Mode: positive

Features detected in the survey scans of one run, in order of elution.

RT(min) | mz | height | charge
10.50 | 110.515 | 6.1e0 | -
10.51 | 184.988 | 3.1e1 | -
10.52 | 117.959 | 1.3e1 | -
10.52 | 102.095 | 9.8e0 | -
10.53 | 112.519 | 1.9e1 | -
10.54 | 140.999 | 1.4e1 | -
10.54 | 100.012 | 1.2e1 | -
10.55 | 154.993 | 3.0e1 | -
10.55 | 101.070 | 1.3e1 | -
10.55 | 126.962 | 8.1e0 | -
10.55 | 182.983 | 2.9e1 | -
10.56 | 111.521 | 2.9e1 | -
10.57 | 117.965 | 1.0e1 | -
10.58 | 115.968 | 3.2e1 | -
10.59 | 694.398 | 2.9e1 | -
10.59 | 158.005 | 1.2e1 | -
10.59 | 125.968 | 8.1e0 | -
10.60 | 261.229 | 9.1e0 | -
10.61 | 139.989 | 3.9e1 | -
10.62 | 130.969 | 4.2e1 | -
10.62 | 497.316 | 8.1e0 | -
10.64 | 186.959 | 4.8e1 | -
10.65 | 261.224 | 1.2e1 | -
10.65 | 101.074 | 1.1e1 | -
10.65 | 100.016 | 9.1e0 | -
10.65 | 236.953 | 6.1e0 | -
10.66 | 112.967 | 1.6e1 | -
10.66 | 145.956 | 1.0e1 | -
10.67 | 113.019 | 2.1e1 | -
10.67 | 144.981 | 8.1e0 | -
10.68 | 111.521 | 3.3e1 | -
10.68 | 112.518 | 1.6e1 | -
10.68 | 102.095 | 1.3e1 | -
10.68 | 138.984 | 6.3e0 | -
10.69 | 156.970 | 1.2e1 | -
10.71 | 102.091 | 1.2e1 | -
10.72 | 140.999 | 2.0e1 | -
10.72 | 142.968 | 8.1e0 | -
10.73 | 169.980 | 1.3e1 | -
10.73 | 100.013 | 1.2e1 | -
10.73 | 126.958 | 9.1e0 | -
10.75 | 130.969 | 4.3e1 | -
10.75 | 130.006 | 1.0e1 | -
10.76 | 258.894 | 1.6e1 | -
10.76 | 213.896 | 7.1e0 | -
10.76 | 138.995 | 6.2e0 | -
10.78 | 241.889 | 2.9e1 | -
10.78 | 182.985 | 2.8e1 | -
10.80 | 101.072 | 1.2e1 | -
10.81 | 186.961 | 4.5e1 | -
10.81 | 159.969 | 1.5e1 | -
10.82 | 245.882 | 8.5e0 | -
10.83 | 111.522 | 3.1e1 | -
10.85 | 184.992 | 3.1e1 | -
10.86 | 153.987 | 1.3e1 | -
10.86 | 171.994 | 8.1e0 | -
10.87 | 109.025 | 9.1e0 | -
10.87 | 110.521 | 6.1e0 | -
10.87 | 114.977 | 1.0e1 | -
10.88 | 102.096 | 1.1e1 | -
10.88 | 147.970 | 7.2e0 | -
10.90 | 113.019 | 1.4e1 | -
10.90 | 278.223 | 1.4e1 | -
10.93 | 100.011 | 1.0e1 | -
10.95 | 186.962 | 3.3e1 | -
10.95 | 184.986 | 3.2e1 | -
10.95 | 117.960 | 1.2e1 | -
10.97 | 139.991 | 4.7e1 | -
10.97 | 140.965 | 9.5e0 | -
10.97 | 114.970 | 8.1e0 | -
10.98 | 102.093 | 1.3e1 | -
10.98 | 143.960 | 2.7e1 | -
10.98 | 101.010 | 6.1e0 | -
11.01 | 110.020 | 4.7e1 | -
11.01 | 100.014 | 1.1e1 | -
11.02 | 130.967 | 3.3e1 | -
11.03 | 158.003 | 1.5e1 | -
11.04 | 303.895 | 9.1e0 | -
11.07 | 154.995 | 2.2e1 | -
11.07 | 112.960 | 1.5e1 | -
11.08 | 140.993 | 2.3e1 | -
11.08 | 487.256 | 1.3e1 | -
11.10 | 186.963 | 4.1e1 | -
11.10 | 184.986 | 2.7e1 | -
11.11 | 128.954 | 3.4e1 | -
11.11 | 527.245 | 7.0e0 | -
11.13 | 145.935 | 1.1e1 | -
11.13 | 201.009 | 1.1e1 | -
11.15 | 241.887 | 2.6e1 | -
11.15 | 479.313 | 1.4e1 | -
11.16 | 144.982 | 1.0e1 | -
11.16 | 223.995 | 7.0e0 | -
11.17 | 182.985 | 2.5e1 | -
11.17 | 559.182 | 9.1e0 | -
11.19 | 109.019 | 6.1e0 | -
11.20 | 102.093 | 8.1e0 | -
11.20 | 143.966 | 2.0e1 | -
11.20 | 558.174 | 1.1e1 | -
11.20 | 156.972 | 8.9e0 | -
11.21 | 159.971 | 1.2e1 | -
11.22 | 522.356 | 1.4e1 | -
11.22 | 102.097 | 1.1e1 | -
11.23 | 111.983 | 1.7e1 | -
11.24 | 487.247 | 1.9e1 | -
11.25 | 111.520 | 2.9e1 | -
11.25 | 101.070 | 1.4e1 | -
11.25 | 101.013 | 7.1e0 | -
11.26 | 335.276 | 9.1e0 | -
11.26 | 140.960 | 8.1e0 | -
11.26 | 479.294 | 3.5e1 | -
11.26 | 143.961 | 2.5e1 | -
11.26 | 619.243 | 7.1e0 | -
11.28 | 128.952 | 3.6e1 | -
11.28 | 124.962 | 8.1e0 | -
11.28 | 101.509 | 7.1e0 | -
11.29 | 145.956 | 1.1e1 | -
11.30 | 154.993 | 1.9e1 | -
11.30 | 353.282 | 1.8e1 | -
11.30 | 287.639 | 7.1e0 | -
11.31 | 158.007 | 1.0e1 | -
11.31 | 101.509 | 7.1e0 | -
11.32 | 201.008 | 1.1e1 | -
11.34 | 243.893 | 1.2e1 | -
11.34 | 110.524 | 1.0e1 | -
11.36 | 115.966 | 3.0e1 | -
11.36 | 143.964 | 2.9e1 | -
11.37 | 143.961 | 2.5e1 | -
11.37 | 241.886 | 2.2e1 | -
11.37 | 186.969 | 3.1e1 | -
11.37 | 139.023 | 6.8e0 | -
11.38 | 632.193 | 1.6e1 | -
11.39 | 165.992 | 1.5e1 | -
11.39 | 111.983 | 1.4e1 | -
11.39 | 110.519 | 6.3e0 | -
11.40 | 156.988 | 1.5e1 | -
11.40 | 103.963 | 6.1e0 | -
11.40 | 293.208 | 6.1e0 | -
11.41 | 100.014 | 1.3e1 | -
11.42 | 354.279 | 1.2e1 | -
11.42 | 117.963 | 1.6e1 | -
11.42 | 101.068 | 1.2e1 | -
11.42 | 110.523 | 8.1e0 | -
11.42 | 114.972 | 7.1e0 | -
11.44 | 487.260 | 4.3e1 | 1
11.44 | 184.989 | 2.7e1 | -
11.44 | 113.015 | 1.4e1 | -
11.44 | 114.017 | 1.0e1 | -
11.45 | 522.303 | 4.5e1 | -
11.45 | 242.892 | 9.1e0 | -
11.45 | 102.095 | 7.1e0 | -
11.48 | 130.970 | 2.3e1 | -
11.49 | 619.262 | 7.1e0 | -
11.50 | 143.959 | 3.3e1 | -
11.50 | 112.517 | 2.1e1 | -
11.51 | 469.251 | 4.2e1 | -
11.52 | 115.969 | 3.3e1 | -
11.52 | 488.259 | 2.3e1 | -
11.52 | 169.989 | 1.1e1 | -
11.52 | 561.196 | 1.0e1 | -
11.53 | 333.249 | 5.1e1 | -
11.53 | 241.891 | 2.1e1 | -
11.53 | 259.213 | 1.1e1 | -
11.54 | 452.255 | 2.1e1 | -
11.55 | 186.967 | 4.4e1 | -
11.56 | 169.982 | 6.1e0 | -
11.57 | 336.264 | 1.8e1 | -
11.57 | 165.986 | 1.5e1 | -
11.58 | 558.164 | 1.1e1 | -
11.59 | 182.983 | 3.1e1 | -
11.59 | 130.970 | 2.7e1 | -
11.59 | 101.072 | 1.4e1 | -
11.59 | 563.180 | 1.0e1 | -
11.59 | 102.092 | 1.0e1 | -
11.60 | 178.990 | 9.1e0 | -
11.61 | 241.886 | 2.1e1 | -
11.61 | 142.996 | 1.0e1 | -
11.62 | 241.891 | 3.1e1 | -
11.62 | 156.988 | 2.2e1 | -
11.62 | 111.983 | 1.4e1 | -
11.62 | 569.251 | 8.1e0 | -
11.63 | 113.969 | 4.9e1 | -
11.64 | 111.522 | 3.8e1 | -
11.64 | 115.965 | 2.8e1 | -
11.64 | 579.292 | 2.6e1 | -
11.64 | 101.008 | 7.0e0 | -
11.64 | 169.977 | 1.0e1 | -
11.64 | 125.968 | 1.0e1 | -
11.65 | 165.988 | 1.5e1 | -
11.65 | 142.989 | 1.1e1 | -
11.66 | 110.524 | 1.1e1 | -
11.67 | 143.964 | 2.9e1 | -
11.67 | 112.517 | 2.1e1 | -
11.67 | 158.002 | 9.9e0 | -
11.69 | 154.996 | 2.0e1 | -
11.70 | 146.970 | 7.1e0 | -
11.70 | 140.995 | 2.6e1 | -
11.72 | 145.960 | 1.6e1 | -
11.72 | 597.317 | 1.0e1 | -
11.72 | 313.918 | 9.1e0 | -
11.72 | 144.982 | 7.5e0 | -
11.73 | 125.971 | 8.1e0 | -
11.74 | 112.520 | 2.3e1 | -
11.75 | 169.990 | 8.1e0 | -
11.75 | 100.014 | 1.4e1 | -
11.76 | 110.520 | 8.1e0 | -
11.77 | 102.509 | 7.1e0 | -
11.77 | 282.915 | 6.4e0 | -
11.78 | 279.234 | 4.1e1 | -
11.78 | 176.980 | 6.7e0 | -
11.79 | 128.952 | 2.9e1 | -
11.79 | 159.968 | 1.3e1 | -
11.79 | 158.001 | 1.1e1 | -
11.80 | 520.353 | 7.1e0 | -
11.81 | 184.990 | 3.7e1 | -
11.81 | 101.507 | 9.1e0 | -
11.81 | 149.955 | 9.6e0 | -
11.82 | 112.522 | 2.3e1 | -
11.82 | 102.095 | 1.6e1 | -
11.85 | 498.401 | 8.1e0 | -
11.86 | 142.993 | 1.7e1 | -
11.87 | 792.600 | 1.0e1 | -
11.88 | 128.956 | 2.4e1 | -
11.89 | 496.355 | 1.9e1 | 1
11.91 | 140.964 | 1.0e1 | -
11.91 | 101.007 | 7.1e0 | -
11.91 | 108.958 | 7.1e0 | -
11.91 | 169.980 | 1.6e1 | -
11.93 | 507.275 | 1.1e1 | -
11.94 | 154.995 | 1.5e1 | -
11.94 | 101.072 | 1.2e1 | -
11.94 | 454.374 | 1.0e1 | -
11.95 | 140.997 | 2.2e1 | -
11.96 | 528.419 | 3.1e1 | -
11.96 | 130.967 | 2.2e1 | -
11.96 | 223.998 | 1.8e1 | -
11.96 | 660.506 | 1.5e1 | -
11.97 | 130.010 | 1.1e1 | -
11.97 | 159.973 | 9.6e0 | -
11.97 | 156.991 | 8.2e0 | -
11.97 | 137.970 | 8.1e0 | -
11.97 | 114.975 | 8.1e0 | -
11.98 | 112.519 | 3.0e1 | -
11.98 | 144.987 | 9.2e0 | -
11.98 | 490.349 | 9.1e0 | -
11.99 | 117.960 | 1.2e1 | -
11.99 | 169.976 | 1.2e1 | -
12.00 | 100.012 | 1.8e1 | -
12.02 | 529.416 | 1.8e1 | -
12.02 | 102.097 | 7.1e0 | -
12.02 | 182.976 | 3.6e1 | -
12.02 | 109.520 | 6.1e0 | -
12.03 | 528.423 | 5.2e1 | -
12.03 | 113.018 | 2.6e1 | -
12.03 | 111.981 | 1.2e1 | -
12.03 | 556.430 | 1.1e1 | -
12.03 | 178.997 | 8.1e0 | -
12.04 | 498.416 | 3.1e1 | -
12.04 | 533.368 | 2.3e1 | -
12.04 | 102.092 | 9.1e0 | -
12.05 | 128.954 | 2.6e1 | -
12.06 | 424.362 | 5.5e1 | -
12.06 | 291.258 | 4.2e1 | -
12.06 | 186.964 | 3.7e1 | -
12.07 | 423.334 | 4.5e1 | -
12.07 | 468.394 | 4.1e1 | -
12.07 | 467.366 | 3.0e1 | -
12.07 | 130.968 | 1.8e1 | -
12.08 | 381.343 | 2.0e1 | -
12.08 | 165.987 | 1.7e1 | -
12.08 | 336.302 | 5.4e1 | -
12.08 | 313.241 | 4.9e1 | -
12.08 | 454.383 | 4.1e1 | -
12.08 | 142.997 | 9.5e0 | -
12.08 | 630.471 | 6.1e0 | -
12.09 | 184.988 | 4.3e1 | -
12.09 | 352.303 | 2.7e1 | -
12.09 | 156.993 | 1.2e1 | -
12.10 | 394.351 | 1.8e1 | -
12.11 | 137.965 | 6.1e0 | -
12.12 | 186.969 | 3.1e1 | -
12.13 | 101.507 | 1.2e1 | -
12.14 | 110.020 | 4.6e1 | -
12.14 | 101.073 | 1.8e1 | -
12.14 | 161.978 | 7.1e0 | -
12.15 | 101.511 | 1.0e1 | -
12.16 | 349.295 | 2.3e1 | -
12.16 | 137.968 | 1.4e1 | -
12.17 | 415.302 | 2.1e1 | -
12.18 | 117.963 | 1.1e1 | -
12.19 | 371.293 | 2.1e1 | -
12.19 | 169.975 | 6.8e0 | -
12.19 | 488.357 | 8.1e0 | -
12.20 | 184.990 | 3.6e1 | -
12.20 | 158.007 | 1.4e1 | -
12.20 | 201.017 | 8.1e0 | -
12.21 | 125.968 | 1.1e1 | -
12.22 | 101.508 | 1.1e1 | -
12.23 | 130.970 | 2.4e1 | -
12.23 | 145.956 | 2.0e1 | -
12.24 | 305.266 | 7.1e0 | -
12.24 | 142.989 | 1.5e1 | -
12.24 | 102.506 | 8.1e0 | -
12.24 | 286.911 | 8.1e0 | -
12.26 | 128.957 | 2.3e1 | -
12.27 | 449.291 | 1.4e1 | -
12.29 | 147.963 | 1.0e1 | -
12.30 | 158.000 | 1.1e1 | -
12.30 | 125.966 | 1.0e1 | -
12.30 | 142.995 | 1.0e1 | -
12.30 | 327.247 | 1.0e1 | -
12.30 | 113.017 | 2.6e1 | -
12.30 | 371.289 | 1.3e1 | -
12.30 | 305.274 | 6.1e0 | -
12.31 | 101.070 | 1.2e1 | -
12.31 | 174.959 | 8.1e0 | -
12.32 | 184.992 | 4.3e1 | -
12.33 | 115.970 | 3.1e1 | -
12.33 | 101.010 | 1.2e1 | -
12.33 | 440.368 | 8.1e0 | -
12.33 | 182.188 | 8.1e0 | -
12.33 | 161.965 | 7.1e0 | -
12.33 | 142.965 | 6.3e0 | -
12.33 | 122.962 | 6.1e0 | -
12.34 | 159.970 | 1.2e1 | -
12.35 | 145.956 | 1.9e1 | -
12.35 | 415.295 | 1.3e1 | -
12.35 | 101.512 | 1.0e1 | -
12.35 | 127.974 | 6.9e0 | -
12.36 | 165.990 | 1.7e1 | -
12.36 | 140.959 | 1.3e1 | -
12.37 | 178.994 | 1.0e1 | -
12.37 | 100.962 | 7.1e0 | -
12.38 | 143.962 | 4.2e1 | -
12.38 | 140.999 | 2.9e1 | -
12.38 | 241.892 | 2.8e1 | -
12.38 | 144.994 | 9.1e0 | -
12.40 | 128.952 | 2.7e1 | -
12.40 | 169.978 | 8.1e0 | -
12.41 | 142.989 | 1.5e1 | -
12.41 | 394.361 | 1.3e1 | -
12.43 | 125.967 | 8.1e0 | -
12.43 | 102.088 | 7.4e0 | -
12.43 | 114.012 | 7.1e0 | -
12.44 | 184.988 | 3.7e1 | -
12.44 | 101.509 | 1.0e1 | -
12.44 | 295.914 | 6.1e0 | -
12.46 | 163.987 | 1.0e1 | -
12.46 | 258.884 | 8.1e0 | -
12.47 | 223.988 | 1.9e1 | -
12.47 | 178.994 | 9.1e0 | -
12.50 | 158.965 | 4.9e1 | -
12.50 | 258.909 | 1.2e1 | -
12.50 | 101.964 | 6.9e0 | -
12.51 | 159.974 | 1.5e1 | -
12.52 | 243.890 | 2.3e1 | -
12.52 | 102.091 | 9.1e0 | -
12.52 | 139.021 | 7.1e0 | -
12.52 | 117.962 | 1.1e1 | -
12.53 | 145.958 | 2.1e1 | -
12.54 | 141.001 | 2.8e1 | -
12.54 | 556.451 | 1.4e1 | -
12.54 | 195.999 | 9.1e0 | -
12.56 | 182.970 | 2.8e1 | -
12.56 | 158.011 | 1.0e1 | -
12.57 | 158.961 | 3.6e1 | -
12.57 | 245.881 | 1.2e1 | -
12.57 | 101.507 | 8.1e0 | -
12.57 | 184.992 | 4.0e1 | -
12.57 | 113.969 | 3.9e1 | -
12.57 | 110.522 | 8.1e0 | -
12.57 | 394.348 | 7.1e0 | -
12.58 | 512.413 | 2.0e1 | -
12.58 | 100.958 | 9.1e0 | -
12.59 | 140.994 | 3.6e1 | -
12.59 | 138.986 | 1.2e1 | -
12.59 | 517.383 | 1.1e1 | -
12.60 | 165.989 | 2.0e1 | -
12.60 | 256.913 | 1.1e1 | -
12.61 | 125.969 | 1.3e1 | -
12.61 | 205.092 | 6.5e0 | -
12.62 | 149.024 | 3.2e1 | -
12.62 | 112.518 | 2.7e1 | -
12.62 | 114.020 | 1.0e1 | -
12.63 | 186.966 | 2.8e1 | -
12.63 | 141.001 | 2.6e1 | -
12.65 | 101.012 | 1.4e1 | -
12.67 | 159.976 | 7.1e0 | -
12.68 | 158.963 | 5.3e1 | -
12.68 | 512.432 | 1.7e1 | -
12.68 | 112.964 | 7.5e0 | -
12.68 | 182.979 | 2.5e1 | -
12.68 | 101.073 | 1.8e1 | -
12.68 | 407.350 | 1.1e1 | -
12.68 | 114.970 | 6.1e0 | -
12.69 | 153.957 | 7.1e0 | -
12.71 | 243.891 | 2.4e1 | -
12.71 | 473.357 | 2.4e1 | -
12.71 | 165.986 | 2.1e1 | -
12.71 | 424.369 | 1.8e1 | -
12.71 | 100.014 | 1.8e1 | -
